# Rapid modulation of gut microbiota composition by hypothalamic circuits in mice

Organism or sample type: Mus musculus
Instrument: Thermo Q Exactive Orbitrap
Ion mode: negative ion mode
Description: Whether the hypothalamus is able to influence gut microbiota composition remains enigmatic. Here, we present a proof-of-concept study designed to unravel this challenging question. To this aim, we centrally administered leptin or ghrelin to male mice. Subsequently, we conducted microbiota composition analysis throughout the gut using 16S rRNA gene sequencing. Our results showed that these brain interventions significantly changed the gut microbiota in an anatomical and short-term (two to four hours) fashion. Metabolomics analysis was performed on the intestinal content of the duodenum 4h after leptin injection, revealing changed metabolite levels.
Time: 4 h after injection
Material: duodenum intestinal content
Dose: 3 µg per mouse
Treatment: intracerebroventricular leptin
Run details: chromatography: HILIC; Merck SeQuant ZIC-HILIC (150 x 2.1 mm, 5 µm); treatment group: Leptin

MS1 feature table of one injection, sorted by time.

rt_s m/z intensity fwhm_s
808 292.072 3.2e5 16
808 319.091 2.8e5 19
808 75.527 2.0e5 9
808 294.069 1.0e5 16
808 333.059 9.5e4 26
808 627.193 7.8e4 16
808 91.031 3.9e4 25
811 386.033 6.1e5 16
811 73.030 5.4e4 119
811 297.113 2.8e4 32
814 317.010 1.9e5 16
817 262.104 3.5e5 13
817 303.131 1.2e5 13
817 420.173 8.1e4 10
817 267.953 6.2e4 19
817 162.078 3.3e4 51
820 606.074 4.9e5 13
820 418.158 2.1e5 13
820 382.122 7.6e4 16
820 385.257 7.5e4 29
820 186.935 3.1e4 29
820 496.216 3.0e4 19
823 540.053 1.6e5 19
823 346.137 1.2e5 13
823 454.304 7.9e4 13
823 162.983 4.6e4 48
827 218.079 4.6e5 13
827 91.028 3.8e5 38
827 90.980 2.3e5 13
827 228.999 2.1e5 16
827 322.045 1.0e5 16
827 135.972 6.2e4 52
827 88.989 3.2e4 13
827 171.067 2.9e4 58
827 145.015 2.7e4 23
830 68.996 4.2e5 67
830 259.104 3.2e5 16
830 182.997 1.3e5 77
830 289.115 1.3e5 26
830 91.026 1.2e5 16
830 435.236 1.0e5 13
830 159.966 6.3e4 61
830 240.911 3.8e4 45
830 138.032 3.8e4 29
830 152.997 3.0e4 48
833 86.000 3.0e5 61
833 319.126 1.7e5 22
833 192.034 1.2e5 68
833 320.110 6.4e4 23
833 323.029 3.5e4 29
833 360.153 2.9e4 22
833 182.923 2.6e4 29
833 194.947 2.4e4 23
836 232.094 7.7e5 13
836 148.045 7.6e5 16
836 163.026 6.3e5 23
836 209.067 6.0e5 19
836 88.041 4.8e5 13
836 116.073 4.0e5 13
836 292.115 2.6e5 16
836 188.069 2.4e5 13
836 175.026 2.2e5 55
836 114.057 1.9e5 16
836 157.013 1.2e5 45
836 169.052 1.0e5 55
836 147.031 9.5e4 177
836 248.078 6.4e4 61
836 534.216 5.4e4 19
836 118.905 4.8e4 42
836 208.083 4.7e4 29
836 232.945 4.7e4 45
836 120.014 4.2e4 42
836 304.236 3.8e4 110
836 311.223 3.7e4 42
836 139.016 2.6e4 26
836 355.111 2.6e4 23
839 207.052 7.4e5 481
839 433.169 3.3e5 13
839 301.131 1.8e5 13
839 66.010 1.1e5 35
839 417.174 1.0e5 13
839 254.015 8.3e4 52
839 477.195 5.3e4 23
839 114.991 4.7e4 81
839 82.947 4.4e4 81
839 237.950 3.1e4 36
839 62.985 3.0e4 39
839 162.050 2.4e4 29
839 175.943 2.3e4 32
843 245.089 2.4e5 13
843 164.958 1.4e5 58
843 140.013 1.2e5 58
843 159.973 8.3e4 45
843 258.916 5.2e4 55
843 173.058 5.1e4 39
843 99.009 4.4e4 61
843 185.057 4.1e4 45
843 69.009 3.6e4 142
843 144.925 3.2e4 55
843 186.078 2.2e4 32
